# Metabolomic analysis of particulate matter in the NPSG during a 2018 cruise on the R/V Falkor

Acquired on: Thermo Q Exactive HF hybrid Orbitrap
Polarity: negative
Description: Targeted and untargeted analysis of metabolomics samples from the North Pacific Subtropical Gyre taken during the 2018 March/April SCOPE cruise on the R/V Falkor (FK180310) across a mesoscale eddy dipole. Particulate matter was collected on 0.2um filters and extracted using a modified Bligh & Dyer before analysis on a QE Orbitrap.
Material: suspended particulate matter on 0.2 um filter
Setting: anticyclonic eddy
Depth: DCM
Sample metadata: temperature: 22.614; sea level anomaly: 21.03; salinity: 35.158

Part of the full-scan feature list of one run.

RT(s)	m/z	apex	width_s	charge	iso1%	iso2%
297	359.171	1.3e5	8	-	-	-
297	199.097	1.2e5	20	-	-	-
297	261.135	8.4e4	13	-	-	-
298	215.165	1.3e5	19	-	-	-
299	329.161	1.2e5	6	-	-	-
300	227.201	1.5e5	38	-	-	-
300	389.183	1.2e5	8	-	-	-
301	311.169	1.1e5	8	-	-	-
301	128.034	9.1e4	7	-	-	-
302	80.916	1.4e5	13	-	-	-
302	227.092	1.2e5	14	-	-	-
302	225.113	1.1e5	6	-	-	-
302	205.159	9.5e4	7	-	-	-
303	331.176	1.4e5	19	-	-	-
303	229.144	1.4e5	15	-	-	-
303	215.074	9.0e4	12	-	-	-
304	61.002	3.9e5	6	-	-	-
304	245.139	1.3e5	22	-	-	-
304	147.066	1.2e5	4	-	-	-
305	61.017	2.9e5	7	-	-	-
306	85.998	2.3e5	11	-	-	-
306	169.086	1.4e5	10	-	-	-
306	117.055	1.0e5	17	-	-	-
306	130.086	1.0e5	4	-	-	-
306	127.075	1.0e5	10	-	-	-
307	82.953	6.4e5	11	-	-	-
307	153.091	1.3e5	6	-	-	-
308	213.149	4.6e5	227	-	-	-
308	135.944	3.5e5	60	-	-	-
308	287.114	2.1e5	25	-	-	-
308	150.055	1.2e5	6	-	-	-
308	231.124	9.9e4	8	-	-	-
310	114.935	5.7e5	10	-	-	-
310	133.051	2.1e5	14	-	-	-
310	186.078	1.8e5	12	-	-	-
310	124.051	1.4e5	10	-	-	-
310	329.161	1.3e5	15	-	-	-
311	92.024	4.1e5	9	-	-	-
311	123.055	3.0e5	12	-	-	-
311	66.009	3.0e5	13	-	-	-
311	157.050	2.7e5	12	-	-	-
311	65.997	2.5e5	8	-	-	-
311	138.066	2.1e5	12	-	-	-
311	247.082	1.1e5	5	-	-	-
312	111.055	3.0e5	15	-	-	-
312	283.119	8.3e4	14	-	-	-
313	60.870	5.1e5	35	-	-	-
313	114.935	5.2e5	9	-	-	-
313	229.144	1.9e5	109	-	-	-
313	101.034	1.7e5	33	-	-	-
313	261.098	8.4e4	5	-	-	-
314	245.139	1.7e5	33	-	-	-
315	82.040	5.8e5	5	-	-	-
315	200.173	1.2e5	5	-	-	-
315	80.916	1.0e5	7	-	-	-
316	130.040	3.5e5	12	-	-	-
316	277.166	1.1e5	17	-	-	-
317	96.959	8.0e4	15	-	-	-
318	60.869	5.4e5	11	-	-	-
318	61.027	3.1e5	48	-	-	-
318	121.028	1.8e5	7	-	-	-
318	336.328	1.4e5	70	-	-	-
318	405.213	9.5e4	13	-	-	-
319	137.940	1.8e5	23	-	-	-
319	239.140	1.1e5	9	-	-	-
319	249.098	1.0e5	18	-	-	-
319	169.086	9.3e4	9	-	-	-
320	60.947	2.9e5	26	-	-	-
320	60.979	1.2e5	10	-	-	-
321	61.017	3.4e5	33	-	-	-
321	227.129	1.8e5	28	-	-	-
321	247.119	1.7e5	34	-	-	-
321	61.008	1.5e5	33	-	-	-
322	301.166	1.1e5	8	-	-	-
323	80.964	3.0e5	21	-	-	-
323	227.340	1.9e5	9	-	-	-
323	260.122	1.1e5	39	-	-	-
323	61.017	4.9e5	10	-	-	-
323	389.182	1.0e5	9	-	-	-
324	103.039	1.7e5	12	-	-	-
324	107.024	1.6e5	9	-	-	-
324	124.051	1.5e5	5	-	-	-
324	205.159	1.2e5	9	-	-	-
324	83.049	1.2e5	15	-	-	-
324	199.133	9.7e4	19	-	-	-
326	114.935	5.5e5	16	-	-	-
327	80.916	1.1e5	13	-	-	-
327	193.066	7.5e4	8	-	-	-
328	134.960	1.3e5	36	-	-	-
328	215.165	1.2e5	54	-	-	-
330	227.342	2.1e5	33	-	-	-
330	285.135	1.3e5	67	-	-	-
330	293.125	9.6e4	7	-	-	-
330	214.080	7.6e4	8	-	-	-
331	163.062	3.6e5	17	-	-	-
331	186.078	2.5e5	21	-	-	-
331	261.098	1.5e5	16	-	-	-
331	311.169	1.1e5	23	-	-	-
331	125.035	1.0e5	14	-	-	-
331	151.039	9.6e4	10	-	-	-
